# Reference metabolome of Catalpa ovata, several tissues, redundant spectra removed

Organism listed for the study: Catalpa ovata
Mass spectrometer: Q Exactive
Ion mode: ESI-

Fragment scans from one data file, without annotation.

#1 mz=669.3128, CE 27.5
{"peaks": [[109.0648, 319], [125.0962, 243], [207.1020, 706], [209.1179, 253], [225.1127, 383], [415.2120, 241], [625.2861, 446], [651.3021, 999], [652.3066, 241], [669.3129, 412]]}

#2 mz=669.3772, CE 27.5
{"peaks": [[78.9577, 187], [110.9842, 124], [167.0103, 69], [195.1383, 224], [205.1229, 100], [223.1335, 999], [277.2171, 117], [295.2278, 706], [463.2471, 77], [669.3765, 396]]}

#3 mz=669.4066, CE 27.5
{"peaks": [[59.0125, 248], [71.0125, 371], [85.0283, 199], [101.0232, 227], [113.0233, 214], [133.0285, 148], [135.0442, 172], [161.0236, 356], [179.0342, 234], [669.4069, 999]]}

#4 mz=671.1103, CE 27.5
{"peaks": [[71.0125, 461], [72.9918, 352], [85.0283, 440], [113.0233, 602], [151.0028, 334], [193.0346, 338], [284.0323, 435], [285.0402, 437], [301.0352, 711], [351.0568, 999]]}

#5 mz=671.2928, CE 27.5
{"peaks": [[71.0126, 252], [132.0207, 220], [134.0365, 609], [135.0443, 262], [160.0158, 999], [161.0236, 429], [175.0393, 820], [179.0342, 350], [193.0500, 627], [671.2938, 980]]}

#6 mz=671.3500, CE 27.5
{"peaks": [[59.0125, 479], [71.0125, 438], [73.0281, 100], [85.0283, 177], [89.0231, 175], [101.0233, 268], [113.0233, 148], [491.2864, 999], [492.2900, 119], [671.3506, 785]]}

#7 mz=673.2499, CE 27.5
{"peaks": [[59.0125, 137], [71.0125, 149], [172.0522, 138], [187.0757, 772], [209.1177, 999], [215.0707, 267], [227.1284, 492], [257.0818, 905], [629.2236, 400], [673.2478, 214]]}

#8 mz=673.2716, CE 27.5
{"peaks": [[59.0125, 102], [71.0126, 110], [85.0283, 70], [108.0206, 555], [109.0284, 246], [152.0106, 543], [153.0186, 170], [209.1180, 88], [375.2029, 71], [673.2711, 999]]}

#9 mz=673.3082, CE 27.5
{"peaks": [[59.0125, 427], [71.0125, 338], [89.0232, 202], [101.0232, 220], [113.0234, 140], [175.0394, 138], [209.1177, 916], [227.1281, 142], [345.1552, 258], [673.3098, 999]]}

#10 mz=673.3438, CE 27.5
{"peaks": [[83.0490, 44], [209.1177, 999], [210.1211, 61], [227.1284, 128], [253.0925, 61]]}

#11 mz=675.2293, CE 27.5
{"peaks": [[59.0125, 102], [71.0126, 96], [117.0335, 302], [119.0490, 98], [135.0441, 141], [145.0285, 999], [163.0390, 95], [227.1284, 131], [285.0405, 644], [631.2023, 97]]}

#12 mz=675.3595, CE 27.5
{"peaks": [[59.0125, 67], [71.0126, 58], [209.1177, 999], [210.1211, 80], [211.1340, 72], [227.1288, 126], [229.1441, 939], [230.1476, 69], [253.0926, 190], [643.2415, 62]]}
